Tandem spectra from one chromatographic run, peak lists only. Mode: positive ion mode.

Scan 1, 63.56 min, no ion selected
454.3(33);
636.3(100);
788.1(33)

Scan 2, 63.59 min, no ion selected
630.7(50);
786.5(50);
786.7(50);
1045.7(50);
1090.7(100)

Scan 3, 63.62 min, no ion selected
679.4(100)

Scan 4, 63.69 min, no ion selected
452.1(50);
677.7(100);
753.6(100);
784.7(50);
787.6(50)

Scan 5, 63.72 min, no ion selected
786.8(50);
787.8(50);
789.2(50);
1093.5(100)

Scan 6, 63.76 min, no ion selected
458.0(100)

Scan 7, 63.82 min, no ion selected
429.8(100);
788.0(100);
788.7(100);
942.3(100)

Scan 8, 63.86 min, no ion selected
546.2(100);
733.9(100);
786.0(100);
788.7(100);
789.5(100);
789.8(100)

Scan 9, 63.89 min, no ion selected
680.4(100);
814.4(100)

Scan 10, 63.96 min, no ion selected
451.4(100);
483.1(50);
703.7(50);
789.6(50)

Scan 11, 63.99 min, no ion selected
427.7(100);
497.5(100);
510.2(100);
787.0(100);
787.2(100);
788.5(100)

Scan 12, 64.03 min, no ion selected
493.5(100);
611.5(100)

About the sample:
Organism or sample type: Mus musculus
Mass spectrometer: ABI Sciex 4000 QTrap
Study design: Lipidomics of fibroblasts defective in peroxisome division factors (DLP1, NME3, Pex11β) compared with controls. Mouse embryonic fibroblasts from Drp1- and Pex11β-knockout mice are compared with wild type. Phospholipid composition was measured by targeted LC-MS/MS.
Preparation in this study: Bligh and Dyer lipid extraction from 50 µg cell protein with PC and PE internal standards; reversed-phase C18 ( Acquity BEH) LC on ABI Sciex 4000 QTrap with neutral loss, precursor ion scan and MRM.
This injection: method: reversed phase, PE detection; material: cultured mouse embryonic fibroblasts; chromatography: Reversed phase; Aquity BEH C18 (150 × 1.0 mm, 1.7 μm)
Title: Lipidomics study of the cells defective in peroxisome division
